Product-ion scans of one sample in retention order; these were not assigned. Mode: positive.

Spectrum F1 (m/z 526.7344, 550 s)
82.9459 <0.073> / 107.9655 <0.080> / 113.0592 <0.067> / 124.0827 <0.067> / 162.9075 <0.064> / 190.9022 <1.000> / 191.8996 <0.115> / 193.0810 <0.083> / 208.9125 <0.105> / 263.1288 <0.067> / 279.1566 <0.054> / 359.0162 <0.089> / 362.1090 <0.073> / 446.7189 <0.067>

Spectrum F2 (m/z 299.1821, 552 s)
85.9997 <0.063> / 90.9773 <0.040> / 202.9089 <0.060> / 280.1412 <0.043> / 283.1804 <0.054> / 299.1837 <1.000>

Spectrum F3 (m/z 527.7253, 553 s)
123.0908 <0.087> / 158.9876 <0.064> / 188.9040 <0.058> / 190.9020 <1.000> / 192.9051 <0.064> / 208.9067 <0.064> / 209.9139 <0.128> / 217.1042 <0.143> / 253.0207 <0.061> / 295.1471 <0.067> / 379.8072 <0.058> / 381.8923 <0.058> / 388.3555 <0.058> / 489.2813 <0.067>

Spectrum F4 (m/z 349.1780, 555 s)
133.0995 <1.000> / 178.9046 <0.786> / 180.0822 <0.572> / 258.0845 <0.678> / 258.1373 <0.786> / 347.1404 <1.000> / 347.1680 <0.893>

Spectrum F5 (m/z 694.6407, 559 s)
167.1183 <0.079> / 175.0002 <0.070> / 188.9038 <0.112> / 190.9020 <1.000> / 190.9366 <0.070> / 191.9005 <0.149> / 199.0298 <0.067> / 217.1012 <0.076> / 358.8173 <0.143> / 359.0241 <0.192> / 411.1080 <0.079> / 448.9228 <0.112> / 517.0602 <0.070> / 692.2414 <0.088>

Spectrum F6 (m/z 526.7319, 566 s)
190.9014 <1.000> / 191.9044 <0.165> / 192.9088 <0.080> / 208.9171 <0.168> / 217.1050 <0.080> / 263.1314 <0.089> / 268.2625 <0.071> / 276.1761 <0.118> / 301.8747 <0.103> / 379.2173 <0.074> / 426.8077 <0.077> / 455.7373 <0.065> / 456.9958 <0.071> / 524.3652 <0.121>

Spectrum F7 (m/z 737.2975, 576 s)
213.0049 <0.071> / 345.1264 <0.155> / 359.9445 <0.081> / 400.8927 <0.071> / 402.9933 <0.065> / 457.2549 <0.194> / 458.2960 <0.068> / 460.2734 <0.068> / 522.6525 <0.065> / 569.3791 <1.000> / 570.3895 <0.413> / 571.3900 <0.103> / 572.9164 <0.084> / 610.4591 <0.087>

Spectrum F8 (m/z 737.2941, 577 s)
106.9667 <0.068> / 178.0971 <0.049> / 206.0462 <0.053> / 240.9773 <0.053> / 254.8271 <0.062> / 508.8807 <0.053> / 560.9677 <0.064> / 569.3068 <0.089> / 569.3837 <1.000> / 570.3881 <0.387> / 571.3937 <0.253> / 572.4067 <0.051> / 578.0114 <0.068> / 589.6204 <0.053>

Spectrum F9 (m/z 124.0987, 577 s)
83.0580 <1.000>

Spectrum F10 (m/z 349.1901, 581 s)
201.0891 <0.300> / 213.0312 <0.314> / 236.9192 <0.300> / 256.1072 <0.271> / 312.1636 <0.429> / 347.1723 <1.000>

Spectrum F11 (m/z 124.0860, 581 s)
83.0602 <0.042> / 122.0276 <0.008> / 124.0864 <1.000>

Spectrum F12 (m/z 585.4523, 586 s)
80.9463 <0.088> / 169.0055 <0.053> / 189.0475 <0.047> / 190.9012 <0.160> / 249.8808 <0.051> / 270.1264 <0.058> / 282.2813 <0.046> / 296.1898 <0.044> / 357.9032 <0.046> / 399.0006 <0.051> / 501.0732 <0.047> / 529.3820 <0.095> / 539.4302 <0.044> / 585.4465 <1.000>
